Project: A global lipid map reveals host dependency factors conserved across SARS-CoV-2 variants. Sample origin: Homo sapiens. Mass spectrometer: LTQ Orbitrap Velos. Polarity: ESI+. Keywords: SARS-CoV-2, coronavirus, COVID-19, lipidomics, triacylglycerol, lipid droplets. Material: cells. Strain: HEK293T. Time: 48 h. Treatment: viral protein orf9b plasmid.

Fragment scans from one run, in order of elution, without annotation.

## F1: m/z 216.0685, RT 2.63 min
- tall (>30%): 128.0177	157.0789
- medium (5-30%): 85.0967	117.1371	140.1050

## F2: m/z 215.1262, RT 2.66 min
- tall (>30%): 197.0910
- medium (5-30%): 121.0940	145.0058	147.1882	170.1799
- short (<5%): 169.1581	179.0109

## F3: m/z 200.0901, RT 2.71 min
- tall (>30%): 125.1219	159.1918	163.1893	182.0291
- medium (5-30%): 138.1591	156.1729	171.2006	172.1364
- short (<5%): 168.0027

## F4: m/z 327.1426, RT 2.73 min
- tall (>30%): 133.1071	177.1498	251.1312	309.3185
- medium (5-30%): 87.1061	99.1091	150.1806	174.9986	195.1600	221.2381	228.2467	235.1719	239.0940	253.3069	265.2748	283.3073	289.1339	298.3549	308.2978	310.2943	318.2375
- short (<5%): 123.0574	211.1666	245.2453	282.2811	291.3617

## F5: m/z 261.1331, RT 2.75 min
- tall (>30%): 173.0975	243.2247	252.1927
- medium (5-30%): 141.0889	177.0769	178.9553	193.1000	211.1989	217.1122	242.1602
- short (<5%): 89.1092	204.9186

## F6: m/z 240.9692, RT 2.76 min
- tall (>30%): 172.9682
- medium (5-30%): 71.0136	91.0687	111.1504	123.0703	159.0657	177.0952	181.0807	195.2169	222.2715	223.2801
- short (<5%): 109.0587	133.1450	139.0704	161.1043	170.1308	179.1122	208.9983	213.0436

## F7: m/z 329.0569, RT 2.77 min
- tall (>30%): 251.1260	253.0007	268.3146	311.3029
- medium (5-30%): 175.0321	177.0496	179.0634	195.0392	209.1132	211.1583	223.1123	237.2858	247.0614	254.2669	261.1470	269.3303	271.1119	283.2746	286.3120	293.2649	307.2843	310.2958	312.3325
- short (<5%): 74.9378	197.0462	277.3159	294.2059	300.2761

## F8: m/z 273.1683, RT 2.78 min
- tall (>30%): 184.1390	212.2628	244.2311	255.2496	256.2553
- medium (5-30%): 103.1034	173.1553	191.2282	213.1577	215.1378	240.8319	246.1224	254.2789

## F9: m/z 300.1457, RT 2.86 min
- tall (>30%): 282.2340	283.1111
- medium (5-30%): 84.0602	111.0124	137.9695	158.0876	164.0858	198.1935	199.2532	207.1291	225.2727	255.1817	268.2739	270.2000
- short (<5%): 230.0965

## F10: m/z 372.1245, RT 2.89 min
- tall (>30%): 102.1266	302.1684	355.2405	356.1662
- medium (5-30%): 111.1440	129.0023	146.9160	259.2544	260.2692	287.1447	289.1892	309.2918	314.2877	325.7978	344.3474	349.1950	353.4293
- short (<5%): 130.0591	242.0415	289.9868	290.8993	295.1678	299.0434	300.3495	324.2850	339.9857

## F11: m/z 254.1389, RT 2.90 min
- tall (>30%): 219.2157	221.8328	236.0015
- medium (5-30%): 71.0752	91.0289	147.8732	150.0714	220.1028	226.2704

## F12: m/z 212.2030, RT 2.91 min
- tall (>30%): 193.9445
- medium (5-30%): 141.1651	155.1119	169.1473

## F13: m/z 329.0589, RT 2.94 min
- tall (>30%): 175.0097	250.9970	252.9773	268.3219	297.1996	311.1979
- medium (5-30%): 81.0501	98.9953	117.0780	118.0226	133.0585	144.1871	177.0405	181.1537	197.1925	234.2160	237.1990	247.0303	252.1028	254.1144	255.2495	270.2874	284.2534	285.0499	287.0532	293.2259	310.3380	311.8992

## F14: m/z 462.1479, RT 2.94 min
- tall (>30%): 445.2077
- medium (5-30%): 169.0993	271.2330	311.2665	364.3241	404.2395	418.2996	426.2772	444.3000
- short (<5%): 165.0701	195.9426	240.1958	252.2886	300.1151	322.0352	355.8525	372.2069	386.3997	387.1862	417.0400	427.4112	446.9444

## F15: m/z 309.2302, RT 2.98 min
- tall (>30%): 117.0850	175.1694
- medium (5-30%): 101.1284	115.1548	193.1622	233.1965	251.2107	291.2418
- short (<5%): 173.7895	176.1385	181.1249	277.2245

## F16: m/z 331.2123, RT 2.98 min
- tall (>30%): 331.2102
- short (<5%): 98.9842	113.0340	139.1656	177.8983	197.9079	314.2768	323.9945

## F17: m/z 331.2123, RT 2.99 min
- tall (>30%): 253.0701	287.0656	295.2186	313.1653
- medium (5-30%): 147.1900	167.1808	183.2148	203.2452	206.0856	248.9856	255.0984	263.0791	270.2972	272.0414	285.3116	297.0723	299.3547	314.1298
- short (<5%): 186.1036	219.1772	237.1123	246.0298	289.0793

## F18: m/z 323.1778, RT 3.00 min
- tall (>30%): 251.2023	265.2538	305.2297
- medium (5-30%): 72.0790	169.1212	173.1457	223.1448	261.2157	263.1498	273.2491	280.2326	287.2975	295.3137	315.2780
- short (<5%): 122.0440	129.1126	185.0975	203.2448	278.1156

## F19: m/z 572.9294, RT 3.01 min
- tall (>30%): 318.8572
- medium (5-30%): 316.9780	491.2583	555.1357
- short (<5%): 355.0686	512.0125	513.3236

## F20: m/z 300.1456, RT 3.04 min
- tall (>30%): 254.2847	283.1619
- medium (5-30%): 135.0566	164.0221	179.1664	203.1964	217.1258	238.1710	241.2007	255.1487	273.2771	280.1859	282.1975	283.8499
- short (<5%): 81.0107	183.2071	194.0079	264.2014

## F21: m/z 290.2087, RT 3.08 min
- tall (>30%): 158.1786	170.1633	263.1697	272.2419	273.2769
- medium (5-30%): 105.0655	149.1668	195.0389	205.0262	231.1165	258.2651
- short (<5%): 230.1868

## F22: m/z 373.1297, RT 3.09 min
- tall (>30%): 373.1287
- medium (5-30%): 291.8401	358.1037
- short (<5%): 107.0485	122.0226	161.0118	172.9479	269.1446

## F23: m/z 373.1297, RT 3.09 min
- tall (>30%): 315.1806	354.4035	355.3054	356.2081	357.1357
- medium (5-30%): 130.0666	133.0213	145.9279	147.0420	149.1821	208.1862	211.2183	215.2505	223.2170	227.1692	229.2055	247.1821	267.1598	272.0517	288.1621	290.1493	300.2981	309.2405	312.3752	313.1390	327.9359	334.9923	337.2961

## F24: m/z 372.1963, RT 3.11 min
- tall (>30%): 129.1230	354.4206	355.3122	356.1013
- medium (5-30%): 86.9707	89.0852	100.9258	147.1526	165.1709	208.1155	210.2131	226.1897	242.1358	247.1442	250.1974	259.2414	260.3044	266.9325	271.1378	283.2478	287.0950	300.0496	312.3632	314.2939	327.3871	339.2683	340.3912	353.3944

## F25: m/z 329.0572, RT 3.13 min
- tall (>30%): 311.2267
- medium (5-30%): 253.0630	293.2520	297.2134
- short (<5%): 251.1702	310.1289	312.3051

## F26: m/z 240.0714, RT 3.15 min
- tall (>30%): 152.0168
- medium (5-30%): 240.0702

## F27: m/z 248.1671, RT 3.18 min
- tall (>30%): 107.1394	134.9425	149.0018	163.1028	202.0901	212.2302
- medium (5-30%): 89.1145	166.0465	178.1998	206.1045	231.2860

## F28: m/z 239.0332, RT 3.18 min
- tall (>30%): 72.0259	88.0755
- medium (5-30%): 133.0529	165.1482	177.1495	221.2458

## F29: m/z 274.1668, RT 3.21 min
- tall (>30%): 149.1448	172.1190	213.8234	256.2674	257.2392
- medium (5-30%): 60.0892	89.9856	91.0427	92.0825	147.1719	148.0730	151.0421	169.0989	182.1741	196.0967	199.9380	206.0687	232.1694

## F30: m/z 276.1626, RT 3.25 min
- tall (>30%): 218.1634
- medium (5-30%): 69.0814	115.9643	155.1591	171.1435	223.2214	248.1533	258.2498
- short (<5%): 195.2154	235.0472

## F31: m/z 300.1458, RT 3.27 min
- tall (>30%): 300.1453
- medium (5-30%): 254.2115
- short (<5%): 149.0602	152.0173	194.0112	195.1321	255.2161	269.0962

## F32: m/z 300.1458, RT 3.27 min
- tall (>30%): 254.2577	282.2571	283.2660
- medium (5-30%): 132.1208	149.0207	160.0127	164.1236	211.1864	240.2515	256.2746	258.9478	269.3320
- short (<5%): 72.0566	109.0629	151.0997	178.1459	198.1522	243.2274	253.1720

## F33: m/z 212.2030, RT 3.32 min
- tall (>30%): 136.9932	151.9393	194.2144
- medium (5-30%): 107.0465	125.1490	141.1159	142.1741

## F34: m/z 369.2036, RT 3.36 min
- tall (>30%): 281.1293	287.0144	309.2704	327.0962	351.3255
- medium (5-30%): 128.8904	138.9158	147.0889	155.0961	161.1071	177.1021	197.1924	226.1952	235.1310	241.3010	243.2193	247.2849	251.0698	254.2797	257.0538	295.1744	298.9397	310.2917	311.1353	331.3624	333.1030	341.2343	352.3532

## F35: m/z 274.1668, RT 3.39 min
- tall (>30%): 230.1297	233.0052
- medium (5-30%): 80.9597	116.0609	140.1739	145.0482	172.1285	214.2683	239.2019

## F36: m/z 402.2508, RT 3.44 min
- tall (>30%): 202.1974	234.2703	235.0526	344.2944	384.3232	385.2159	393.4443
- medium (5-30%): 114.1035	122.1372	132.0211	179.1220	266.1781	281.2884	284.7117	291.1115	302.3308	311.1306	313.3363	317.1259	319.1563	320.2253	321.1375	324.3544	326.3645	343.2355	357.1158	366.3881	383.0928

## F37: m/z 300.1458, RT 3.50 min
- tall (>30%): 254.2455	283.2191
- medium (5-30%): 145.1281	150.1748	157.1341	191.1510	198.2210	218.0938	236.2101	238.2092	247.1595	255.0329	268.1920	282.2797
- short (<5%): 159.1702	170.9652	187.1516	199.1705	239.1800	253.2496

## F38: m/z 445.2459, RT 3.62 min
- tall (>30%): 155.0119	173.1056	217.0998	255.2328	345.2413	401.2165	427.2726	429.1138
- medium (5-30%): 111.1414	129.1052	193.1933	211.2293	317.2932	327.3547	341.1880	360.2127	362.9894	383.2695	385.3396
- short (<5%): 223.1525	235.2877	287.2382	409.3332

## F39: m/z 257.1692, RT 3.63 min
- tall (>30%): 257.1694
- short (<5%): 98.9756	106.0287	109.8837	142.1593	151.0734	175.0905	232.9650

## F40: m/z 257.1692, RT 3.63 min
- tall (>30%): 197.1291	239.1856	240.2435
- medium (5-30%): 175.1842	183.1748	211.2346	229.2508

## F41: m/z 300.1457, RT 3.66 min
- tall (>30%): 282.2333	283.1771
- medium (5-30%): 109.0245	168.1099	210.1982	229.1726	238.1946	239.1482	241.1222	247.1783	258.1924	258.9552	268.2925	272.2848
- short (<5%): 110.9046	236.2992	240.1076	253.2295

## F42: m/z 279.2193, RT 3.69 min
- tall (>30%): 89.0429	173.1456	195.0747
- medium (5-30%): 129.1487	133.0492	177.0798	217.1905	235.1721
- short (<5%): 151.1816	191.2119

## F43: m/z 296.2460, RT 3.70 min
- tall (>30%): 279.2894
- medium (5-30%): 215.1977	237.2644
- short (<5%): 267.1929

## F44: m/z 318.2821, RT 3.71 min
- tall (>30%): 136.1043	188.0867	188.9887	257.2895	273.3093	291.0056	300.3605
- medium (5-30%): 102.1200	183.2245	190.1056	210.0828	236.0385	258.1793	260.1696	261.1660	262.1708	301.3435

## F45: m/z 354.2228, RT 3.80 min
- tall (>30%): 103.1255	118.1241	200.2246	265.3072	272.2892	291.2717	296.9064	318.3560	319.3032	336.4107
- medium (5-30%): 86.9372	121.0936	129.0058	149.0338	156.1376	175.2108	184.1373	218.2556	264.2657	268.7616	279.2957	281.2767	295.2408	302.2645	310.3248	316.3320	323.2482	335.3898

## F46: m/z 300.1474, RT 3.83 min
- tall (>30%): 95.0857	225.1914	253.3177	254.1976	268.2897	281.6905
- medium (5-30%): 220.2801	228.2284	238.2012	239.1106	240.9544	242.2806	256.3238	269.3152
- short (<5%): 109.0441	206.0229

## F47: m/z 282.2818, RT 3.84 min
- tall (>30%): 282.2807
- short (<5%): 114.8402	127.1321	129.0332	203.0907	218.2361

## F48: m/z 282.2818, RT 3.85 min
- tall (>30%): 137.1632	181.2032	212.1335	225.2240	237.0827	252.2454	264.0588	265.1939
- medium (5-30%): 87.0840	91.0212	94.9359	111.1341	132.9155	140.0903	170.2141	182.1005	196.9528	199.9759	226.2195	234.1850	238.2169	240.2925	254.1638

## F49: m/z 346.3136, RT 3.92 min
- tall (>30%): 285.3344
- medium (5-30%): 254.2360	284.3506	328.3039
- short (<5%): 329.2734

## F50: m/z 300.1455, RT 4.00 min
- tall (>30%): 300.1457
- short (<5%): 116.9027	117.1602	138.9904	141.8176	151.0950	190.0995	238.2179	239.2212	241.0244	245.8388	259.8891	270.2699

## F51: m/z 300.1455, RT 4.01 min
- tall (>30%): 238.2938	282.3011	283.1647
- medium (5-30%): 150.9806	177.2274	212.1797	229.0187	239.2758	254.2340	281.2971
- short (<5%): 164.0977	205.1549	234.1242	240.1809
